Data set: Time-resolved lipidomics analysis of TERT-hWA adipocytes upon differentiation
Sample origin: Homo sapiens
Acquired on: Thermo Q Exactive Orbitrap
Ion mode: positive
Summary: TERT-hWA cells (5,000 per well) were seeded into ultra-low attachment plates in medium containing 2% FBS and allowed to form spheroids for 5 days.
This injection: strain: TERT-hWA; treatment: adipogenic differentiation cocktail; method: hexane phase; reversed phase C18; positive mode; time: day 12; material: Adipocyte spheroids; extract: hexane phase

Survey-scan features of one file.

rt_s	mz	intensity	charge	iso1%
715	665.5120	9.1e4	-	-
715	683.4853	8.1e4	-	-
715	450.3580	4.3e4	-	-
715	276.2172	3.7e4	-	-
718	726.4609	1.1e5	-	-
718	505.3640	8.6e4	-	-
718	448.2911	4.6e4	-	-
718	460.3062	4.0e4	-	-
718	389.3459	3.5e4	-	-
721	657.4673	2.9e5	1	41
721	1155.9722	2.9e5	-	-
721	313.2734	2.9e5	-	-
721	311.2573	2.7e5	-	-
721	567.4991	1.5e5	-	-
721	406.2804	1.2e5	-	-
721	633.4865	1.0e5	-	-
721	408.2303	9.0e4	-	-
721	979.7573	8.4e4	-	-
721	725.4559	7.5e4	-	-
721	474.4885	5.7e4	-	-
721	300.2169	5.2e4	-	-
721	417.3774	5.0e4	-	-
721	585.4782	4.0e4	-	-
721	402.3582	3.7e4	-	-
721	393.2873	3.7e4	-	-
721	324.2370	3.2e4	-	-
724	558.5098	3.1e5	-	-
724	717.3873	1.8e5	1	47
724	579.4401	1.3e5	-	-
724	715.4724	1.0e5	-	-
724	754.6202	9.6e4	-	-
724	560.4234	4.3e4	-	-
724	290.1962	3.4e4	-	-
726	285.1310	3.1e4	-	-
729	744.1704	3.3e5	1	65
729	641.5122	1.5e5	1	41
729	636.5568	1.2e5	1	47
729	775.6063	1.2e5	1	59
729	770.6506	9.6e4	1	52
729	534.4890	8.3e4	-	-
729	438.3490	5.8e4	-	-
732	513.3714	3.5e4	-	-
732	337.2351	3.4e4	-	-
734	415.2728	6.5e4	-	-
734	305.2522	3.7e4	-	-
734	480.1581	3.1e4	-	-
734	400.9031	3.0e4	-	-
737	393.2990	1.9e5	1	25
737	785.6255	5.0e4	-	-
737	269.0744	4.0e4	-	-
737	352.2333	3.7e4	-	-
740	569.4338	3.5e5	1	33
740	666.5311	2.8e5	1	42
740	671.4863	2.5e5	1	40
740	351.0995	1.6e5	-	-
740	694.5622	1.5e5	-	-
740	545.4571	7.6e4	-	-
740	729.5636	6.9e4	-	-
740	332.8400	4.5e4	-	-
740	349.0603	4.1e4	-	-
740	352.2482	3.3e4	-	-
745	724.6085	8.0e4	1	53
745	258.1702	4.0e4	-	-
745	442.3032	3.9e4	-	-
745	478.1786	3.7e4	-	-
745	304.3000	3.4e4	-	-
748	666.5665	2.4e5	1	41
748	381.2994	1.7e5	-	-
748	736.6444	1.6e5	-	-
748	708.6132	1.1e5	-	-
748	590.3975	1.0e5	-	-
748	722.6288	9.5e4	-	-
748	694.5980	9.3e4	-	-
748	1047.7843	7.2e4	1	83
748	820.5855	4.5e4	-	-
748	330.3004	4.1e4	-	-
748	301.1619	3.8e4	-	-
751	785.5688	1.2e5	1	56
751	551.5514	7.2e4	-	-
751	755.5797	4.8e4	-	-
751	313.1620	4.1e4	-	-
751	263.0816	3.9e4	-	-
751	740.7657	3.6e4	-	-
751	274.1644	3.3e4	-	-
753	964.7847	5.0e4	-	-
753	269.1362	4.6e4	-	-
753	388.2544	4.4e4	-	-
753	876.7320	4.3e4	-	-
753	270.9778	4.1e4	-	-
753	480.3536	3.3e4	-	-
756	792.6708	1.6e5	1	42
756	299.2579	1.2e5	-	-
756	710.6290	9.6e4	-	-
756	982.2577	9.3e4	-	-
756	668.5821	6.9e4	-	-
756	320.3161	6.7e4	-	-
756	641.5548	6.7e4	-	-
756	346.3329	6.6e4	-	-
756	1021.7687	6.4e4	-	-
756	696.6137	6.3e4	-	-
756	308.2070	4.2e4	-	-
756	421.8886	3.8e4	-	-
756	281.1651	3.7e4	-	-
759	633.6159	3.4e5	1	45
759	712.6087	2.9e5	1	48
759	529.4621	2.2e5	-	-
759	609.5339	2.1e5	-	-
759	570.5465	1.6e5	-	-
759	604.5790	1.4e5	-	-
759	597.4860	1.1e5	-	-
759	353.2681	7.3e4	-	-
759	356.3889	5.0e4	-	-
759	322.2226	4.6e4	-	-
759	316.2120	4.5e4	-	-
762	717.5644	2.8e5	1	53
762	359.2050	1.3e5	-	-
762	733.5373	7.5e4	-	-
762	829.6534	7.3e4	-	-
762	312.2529	4.4e4	-	-
762	328.3212	4.2e4	-	-
764	678.5668	3.4e5	1	48
764	803.6374	2.4e5	1	48
764	683.5221	2.2e5	1	49
764	798.5741	1.5e5	-	-
764	706.5983	1.2e5	-	-
764	811.6423	8.5e4	-	-
764	274.2014	5.4e4	-	-
764	757.5950	4.4e4	-	-
767	605.4761	2.0e5	1	42
767	621.4488	8.7e4	-	-
767	765.4549	7.7e4	-	-
767	488.5036	7.5e4	-	-
767	465.3578	6.7e4	-	-
770	563.4450	1.6e5	1	39
770	798.6826	1.4e5	1	55
770	533.4579	1.4e5	-	-
770	775.5303	9.4e4	1	53
770	586.5199	8.9e4	-	-
770	790.6561	6.3e4	-	-
770	285.2982	6.1e4	-	-
770	906.8249	4.9e4	-	-
770	252.9973	4.8e4	-	-
770	378.3580	4.7e4	-	-
770	740.7639	4.5e4	-	-
770	439.8723	4.1e4	-	-
772	749.4817	2.4e5	1	42
772	558.4876	2.2e5	1	48
772	478.8443	1.7e5	-	-
772	369.3519	1.3e5	-	-
772	573.8507	9.6e4	-	-
772	436.8709	6.5e4	-	-
772	536.8033	5.8e4	-	-
772	804.6723	5.4e4	-	-
772	513.4197	5.3e4	-	-
772	454.2932	5.2e4	-	-
772	460.3059	5.2e4	-	-
772	261.1310	5.0e4	-	-
772	777.8126	4.7e4	-	-
775	407.2947	2.8e5	1	41
775	535.4742	1.8e5	-	-
775	618.5443	1.0e5	-	-
775	647.4103	1.0e5	-	-
775	704.5835	8.1e4	-	-
775	1083.9280	7.6e4	-	-
775	778.6553	7.3e4	-	-
775	251.1276	6.6e4	-	-
775	393.2878	6.5e4	-	-
775	752.7909	6.5e4	-	-
775	719.8542	6.4e4	-	-
775	271.2269	6.3e4	-	-
775	1099.9016	5.9e4	-	-
775	563.3702	5.6e4	-	-
775	331.2229	5.5e4	-	-
775	702.5362	5.3e4	-	-
775	253.2161	4.9e4	-	-
775	631.8094	4.6e4	-	-
775	762.8211	4.5e4	-	-
775	557.4459	4.2e4	-	-
778	590.5514	3.8e5	1	40
778	804.5921	2.0e5	1	63
778	546.8319	1.8e5	-	-
778	576.4876	1.3e5	-	-
778	682.8064	1.1e5	-	-
778	604.5642	1.1e5	-	-
778	411.1724	9.8e4	-	-
778	943.7355	9.2e4	1	65
778	448.3502	7.5e4	-	-
778	751.5629	7.0e4	-	-
778	276.1193	6.0e4	-	-
778	886.7679	5.9e4	-	-
778	470.8124	5.6e4	-	-
778	335.2211	5.5e4	-	-
778	310.9130	5.5e4	-	-
778	308.2069	4.7e4	-	-
778	295.2118	4.2e4	-	-
780	800.5892	1.1e5	-	-
780	641.8386	8.2e4	-	-
780	427.8469	5.6e4	-	-
780	462.1470	5.5e4	-	-
780	495.8342	5.2e4	-	-
